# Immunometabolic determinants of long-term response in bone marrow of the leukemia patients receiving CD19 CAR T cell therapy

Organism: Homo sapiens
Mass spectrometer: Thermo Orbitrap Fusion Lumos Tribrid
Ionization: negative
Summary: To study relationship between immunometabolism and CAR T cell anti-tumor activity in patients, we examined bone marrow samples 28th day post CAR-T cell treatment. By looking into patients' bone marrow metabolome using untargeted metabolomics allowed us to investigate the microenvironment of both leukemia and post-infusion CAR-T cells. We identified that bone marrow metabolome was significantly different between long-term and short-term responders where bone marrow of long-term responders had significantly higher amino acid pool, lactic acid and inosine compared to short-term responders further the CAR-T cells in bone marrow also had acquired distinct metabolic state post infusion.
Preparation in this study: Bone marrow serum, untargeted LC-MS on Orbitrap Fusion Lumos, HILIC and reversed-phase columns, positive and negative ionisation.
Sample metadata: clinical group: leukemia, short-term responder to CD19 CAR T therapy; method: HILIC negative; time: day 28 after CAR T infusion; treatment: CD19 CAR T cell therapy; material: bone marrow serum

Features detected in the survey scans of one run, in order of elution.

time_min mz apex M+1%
1.42 349.2386 4.8e5 25
1.42 115.0036 4.7e5 -
1.42 211.1339 3.4e5 -
1.42 407.2807 3.1e5 -
1.42 505.3538 2.5e5 -
1.42 373.1868 2.0e5 -
1.42 477.3227 1.9e5 -
1.42 178.9937 1.9e5 -
1.42 361.2383 1.9e5 -
1.42 138.0196 1.8e5 -
1.42 265.1808 1.7e5 -
1.42 375.2542 1.6e5 -
1.42 138.0560 1.5e5 -
1.42 223.0976 1.4e5 -
1.42 229.1810 1.2e5 -
1.42 561.4152 1.1e5 -
1.42 421.2966 1.0e5 -
1.42 251.1289 9.9e4 -
1.42 105.0162 7.4e4 -
1.43 481.3538 1.1e6 32
1.43 215.1652 8.8e5 -
1.43 213.1496 8.1e5 13
1.43 183.1026 6.4e5 -
1.43 333.2071 6.3e5 -
1.43 243.1965 5.9e5 -
1.43 269.1304 5.2e5 -
1.43 329.2335 3.2e5 -
1.43 239.1289 2.7e5 -
1.43 201.1496 2.7e5 -
1.43 156.0125 2.6e5 -
1.43 209.1182 1.9e5 -
1.43 401.2005 1.9e5 -
1.43 327.2179 1.7e5 -
1.43 467.3378 1.6e5 -
1.43 237.1496 1.4e5 -
1.43 480.3417 1.2e5 -
1.43 465.3224 1.2e5 -
1.43 549.3804 1.1e5 -
1.43 287.2229 1.0e5 -
1.43 353.2334 9.8e4 -
1.44 361.0826 9.7e5 -
1.44 425.2008 6.8e5 22
1.44 249.1132 4.1e5 -
1.44 160.0404 3.8e5 -
1.44 177.0405 3.7e5 -
1.44 188.0717 3.1e5 -
1.44 243.1602 1.9e5 -
1.44 255.1139 1.8e5 -
1.44 449.2914 1.6e5 -
1.44 173.0720 1.6e5 -
1.44 507.2239 5.4e5 22
1.44 242.0905 1.3e5 -
1.44 387.1850 9.2e4 -
1.44 244.9759 9.0e4 -
1.44 546.3651 8.8e4 -
1.46 183.1390 2.1e5 -
1.46 427.2163 1.8e5 -
1.46 454.2815 9.9e4 -
1.46 312.0462 7.3e4 -
1.47 457.3540 3.1e5 30
1.47 265.0748 2.4e5 -
1.47 203.1288 7.8e4 -
1.48 373.0460 7.0e5 16
1.48 290.9688 4.9e5 -
1.48 211.0976 1.9e5 -
1.48 143.9914 1.7e5 -
1.48 201.9060 1.1e5 -
1.48 162.9399 6.5e4 -
1.49 335.2229 8.3e5 24
1.49 581.3218 2.9e5 27
1.49 387.2542 2.6e5 35
1.49 213.0438 1.8e5 -
1.50 161.9136 8.3e5 -
1.50 583.3371 3.0e5 29
1.50 605.3220 1.5e5 -
1.50 162.9138 1.1e5 -
1.50 267.1601 7.8e4 -
1.50 73.0307 6.4e4 -
1.51 557.3213 9.9e5 28
1.51 285.2071 4.4e5 -
1.51 585.3529 4.3e5 28
1.51 399.3271 3.0e5 26
1.51 218.9969 1.2e5 -
1.51 516.3185 9.6e4 -
1.51 237.9696 9.0e4 -
1.51 410.1623 6.8e4 -
1.51 375.3270 6.3e4 -
1.52 185.0390 9.7e5 -
1.52 179.0574 7.0e5 -
1.52 157.0418 1.6e5 -
1.52 407.2442 1.2e5 -
1.52 302.1762 9.3e4 -
1.52 396.1464 9.1e4 -
1.52 544.3494 8.0e4 -
1.52 423.1852 7.9e4 -
1.52 114.0196 1.9e5 -
1.52 320.2677 7.7e4 -
1.53 196.0251 7.2e4 -
1.54 265.1451 4.0e5 19
1.54 299.1416 1.8e5 -
1.54 169.0870 1.5e5 -
1.54 551.3956 1.2e5 -
1.54 347.2229 8.2e4 -
1.54 417.2652 6.8e4 -
1.55 453.3225 7.6e5 30
1.55 214.0333 4.0e5 -
1.55 217.0618 3.3e5 -
1.55 269.1391 1.0e5 -
1.55 273.1457 8.8e4 -
1.55 319.1914 7.3e4 -
1.55 149.0437 7.2e4 -
1.55 286.2106 7.1e4 -
1.56 173.1183 7.6e5 -
1.56 380.0978 6.6e5 17
1.56 319.2644 3.4e5 -
1.56 345.2801 2.5e5 31
1.56 537.2512 2.3e5 33
1.56 350.1400 2.2e5 32
1.56 269.0819 9.9e4 -
1.56 581.2412 9.6e4 -
1.56 214.1448 8.2e4 -
1.56 284.2232 7.0e4 -
1.56 313.1750 6.7e4 -
1.56 267.2330 6.5e4 -
1.56 519.3694 5.9e4 -
1.57 385.1692 8.6e5 22
1.57 378.0844 3.5e5 23
1.57 283.1915 3.1e5 -
1.57 180.1030 1.8e5 -
1.57 521.3851 9.9e4 -
1.57 447.3120 9.7e4 -
1.57 136.0404 9.4e4 -
1.57 265.0313 6.7e4 -
1.57 476.2631 6.5e4 -
1.57 169.0176 6.2e4 -
1.58 487.2737 7.1e5 25
1.58 139.0400 2.0e5 -
1.58 245.0671 1.6e5 -
1.58 321.2077 9.9e4 -
1.58 186.0520 8.8e4 -
1.58 111.0200 8.7e4 -
1.58 296.1947 6.8e4 -
1.59 228.1604 3.4e5 -
1.59 99.0087 3.1e5 -
1.59 217.0288 2.0e5 -
1.59 271.1915 1.5e5 -
1.59 331.0760 1.2e5 -
1.59 83.0138 9.0e4 -
1.59 445.2963 8.9e4 -
1.59 375.2027 8.1e4 -
1.59 174.1216 7.2e4 -
1.60 389.2700 5.9e5 -
1.60 297.2071 2.3e5 -
1.60 225.0598 2.0e5 -
1.60 171.0775 1.6e5 -
1.60 267.0907 1.4e5 -
1.60 195.0449 1.3e5 -
1.60 225.1132 8.1e4 -
1.60 155.0350 7.7e4 -
1.60 207.0663 6.7e4 -
1.61 135.0451 8.6e5 9
1.61 279.0987 2.9e5 -
1.61 341.9661 2.1e5 -
1.61 107.0502 2.0e5 -
1.61 282.9789 1.4e5 -
1.61 223.0976 7.4e4 -
1.61 545.2050 6.9e4 -
1.61 361.1043 5.9e4 -
1.62 473.2885 4.0e5 36
1.62 295.1915 2.6e5 -
1.62 307.1916 2.3e5 -
1.62 511.3100 1.2e5 -
1.62 191.0198 1.0e5 -
1.62 343.0858 9.1e4 -
1.62 159.0564 8.7e4 -
1.62 528.3101 8.0e4 -
1.62 521.3488 4.0e5 38
1.62 155.0714 3.3e5 -
1.62 427.2623 2.3e5 35
1.62 343.2127 1.6e5 -
1.62 204.9811 9.7e4 -
1.62 401.0879 7.0e4 -
1.62 308.1141 6.3e4 -
1.63 377.2698 2.5e5 23
1.63 543.3310 1.6e5 -
1.63 271.9630 8.1e4 -
1.63 449.2447 5.9e4 -
1.64 253.1347 3.6e5 -
1.64 192.0666 2.1e5 -
1.64 423.2393 6.4e4 -
1.65 173.0204 2.9e5 -
1.65 148.0768 7.8e4 -
1.66 221.0819 1.8e5 -
1.66 151.0708 6.4e4 -
1.67 172.0880 6.7e5 10
1.67 216.0778 5.6e5 12
1.68 299.1038 4.5e5 19
1.68 204.1240 2.4e5 -
1.68 508.3411 2.2e5 -
1.68 504.3101 1.8e5 -
1.68 506.3254 1.5e5 -
1.68 145.0142 1.1e5 -
1.68 297.1245 1.0e5 -
1.68 256.0591 9.2e4 -
1.68 143.0615 6.2e4 -
1.68 257.1394 6.0e4 -
1.69 174.0560 9.1e5 11
1.69 130.0661 6.8e5 9
1.69 582.3784 6.8e5 31
1.69 580.3626 5.3e5 31
1.69 578.3473 5.2e5 35
1.69 263.0231 3.5e5 -
1.69 201.0339 2.6e5 -
1.69 602.3476 2.2e5 38
1.69 178.2977 1.8e5 -
1.69 225.0698 1.5e5 -
1.69 184.0517 6.5e4 -
1.69 265.0307 6.1e4 -
1.69 196.0696 6.1e4 -
1.71 480.3100 7.4e5 -
1.71 178.2951 1.0e5 -
1.71 221.0667 7.7e4 -
1.72 195.0663 4.8e5 -
1.72 161.0455 1.2e5 -
1.72 612.2621 7.6e4 -
1.72 407.1690 7.3e4 -
1.74 96.9601 6.5e4 -
1.75 91.0553 8.9e4 -
1.75 374.0493 6.9e4 -
1.75 298.2469 6.6e4 -
1.75 509.3447 6.4e4 -
1.75 168.9812 6.1e4 -
1.75 424.0436 8.8e4 -
1.76 214.1448 1.3e5 -
1.76 379.2502 7.7e4 -
1.76 440.1135 7.1e4 -
1.76 343.0855 6.2e4 -
1.77 155.0018 9.9e5 -
1.77 185.1183 7.0e5 12
1.77 198.0230 5.5e5 11
1.77 257.1759 3.4e5 17
1.77 271.0936 2.0e5 -
1.77 331.1915 2.0e5 -
1.77 427.9865 1.3e5 -
1.77 281.1759 1.3e5 -
1.77 346.0271 8.5e4 -
1.78 156.0649 8.1e4 -
1.79 134.0610 6.4e4 -
1.80 125.0356 4.9e5 -
1.80 132.9234 1.1e5 -
1.80 407.3170 7.8e4 -
1.80 141.0458 7.3e4 -
1.80 248.9603 6.0e4 -
1.81 155.0615 6.8e5 -
1.81 239.0854 1.1e5 -
1.81 144.0491 7.7e4 -
1.81 167.0866 6.5e4 -
1.82 507.2240 4.3e5 33
1.82 158.9451 2.6e5 -
1.82 83.0250 1.8e5 -
1.82 530.3025 1.4e5 -
1.82 158.9350 9.4e4 -
1.82 332.0641 8.8e4 -
1.83 129.0107 6.2e5 -
1.83 269.1758 1.5e5 -
1.83 144.0505 1.0e5 -
1.83 305.1758 7.1e4 -
1.84 461.1243 6.8e4 -
1.84 158.9490 6.5e4 -
1.85 331.0608 7.0e5 -
1.85 367.0373 9.3e4 -
1.86 394.0563 1.1e5 -
1.86 325.2021 7.0e4 -
1.86 212.0758 6.9e4 -
1.86 455.3382 6.8e4 -
1.86 258.8643 6.2e4 -
1.87 157.0419 6.2e5 -
1.87 132.0454 1.1e5 -
1.87 176.0353 8.7e4 -
1.87 142.9441 7.2e4 -
1.88 268.9973 2.3e5 -
1.88 216.8537 1.7e5 -
1.88 174.9340 1.6e5 -
1.88 152.0547 1.0e5 -
1.89 160.9373 2.7e5 -
1.89 113.0156 1.3e5 -
1.89 113.0972 6.5e4 -
1.89 163.0401 1.2e5 -
1.89 142.9986 6.3e4 -
1.90 211.0724 7.0e5 -
1.90 136.9912 1.2e5 -
1.90 293.0547 8.5e4 -
1.90 202.9576 7.0e4 -
1.90 295.2280 5.9e4 -
1.91 263.9498 1.9e5 -
1.91 160.9432 1.6e5 -
1.91 166.0146 1.2e5 -
1.91 83.0138 1.1e5 -
1.91 254.1382 6.8e4 -
1.92 179.0561 1.4e5 -
1.92 129.0663 1.2e5 -
1.92 317.0992 9.5e4 -
1.92 130.0652 6.2e4 -
1.93 159.1026 1.0e6 10
1.93 119.0349 5.8e5 -
1.93 116.9317 3.4e5 -
1.93 327.2542 1.2e5 -
1.94 255.1602 2.8e5 -
1.94 99.0451 1.6e5 -
1.94 223.0976 1.5e5 -
1.94 463.3069 8.3e4 -
1.94 281.1147 6.8e4 -
1.94 432.9539 6.3e4 -
1.94 211.0472 6.1e4 -
1.95 99.9258 7.8e5 -
1.95 219.0775 6.6e5 -
1.95 387.1413 8.3e4 -
1.95 329.1525 7.4e4 -
1.95 287.2229 6.0e4 -
1.96 122.0248 6.5e4 -
1.98 257.0779 3.3e5 -
1.98 147.0299 1.8e5 -
1.98 176.0717 1.1e5 -
1.98 325.0827 9.6e4 -
1.98 352.1016 9.2e4 -
1.98 411.0942 6.1e4 -
1.98 214.0721 6.0e4 -
1.99 289.1058 3.0e5 18
1.99 179.1441 1.6e5 -
1.99 367.0492 9.4e4 -
1.99 436.0836 8.6e4 -
2.00 222.9918 7.5e5 -
2.00 419.1692 2.2e5 -
2.00 389.0914 1.8e5 -
2.00 157.0078 6.2e4 -
2.01 277.0929 6.4e4 -
2.02 160.9373 2.4e5 -
2.02 129.0645 1.8e5 -
2.02 268.9735 1.3e5 -
2.02 259.1915 7.5e4 -
2.02 143.0614 7.1e4 -
2.03 211.0588 1.0e6 10
2.03 261.1343 7.9e4 -
2.03 420.1727 6.0e4 -
2.04 171.0564 5.2e5 11
2.04 187.0144 1.9e5 -
2.04 648.3895 1.1e5 -
2.04 189.0114 7.2e4 -
2.04 223.9953 6.6e4 -
2.04 423.2394 6.5e4 -
2.04 132.8677 6.1e4 -
2.05 228.9809 1.7e5 -
2.05 650.4048 1.2e5 -
2.05 112.9916 6.5e4 -
2.06 298.0150 1.0e6 17
2.06 172.0404 6.6e5 -
2.06 101.0608 5.2e5 -
2.06 624.3895 4.6e5 31
2.06 285.8879 1.4e5 -
2.06 297.0746 1.1e5 -
2.06 220.0809 8.8e4 -
2.07 265.0307 8.8e4 -
2.07 187.0213 8.0e4 -
2.08 85.0659 1.3e5 -
2.09 200.1292 1.6e5 -
2.09 652.4207 1.3e5 -
2.09 153.0898 6.5e4 -
2.09 445.2217 6.0e4 -
2.10 307.1036 3.5e5 -
2.10 267.0851 2.9e5 -
2.10 168.0567 8.9e4 -
2.10 133.0506 7.0e4 -
2.10 380.0183 5.9e4 -
2.12 216.0335 5.5e5 -
2.14 119.9760 2.2e5 -
2.15 265.1081 1.9e5 -
2.15 610.3734 1.0e5 -
2.15 145.0407 6.7e4 -
2.16 123.9020 1.4e5 -
2.16 103.9567 6.4e4 -
2.16 149.9447 6.0e4 -
2.17 162.9824 1.2e5 -
2.19 257.9473 7.2e4 -
2.20 265.9469 8.5e4 -
2.20 146.9083 7.5e4 -
2.21 241.0833 9.7e4 -
2.21 98.9490 7.4e4 -
2.22 360.1366 1.0e5 -
2.23 215.0136 2.3e5 -
2.23 223.0613 6.3e4 -
2.24 176.8174 7.9e4 -
2.24 295.2278 6.3e4 -
2.25 285.9999 1.0e6 -
2.25 114.9492 2.3e5 -
2.25 227.9732 2.3e5 -
2.25 158.9496 1.8e5 -
2.25 283.9994 1.6e5 -
2.25 420.1581 9.2e4 -
2.27 298.1197 2.1e5 -
2.27 137.8919 6.7e4 -
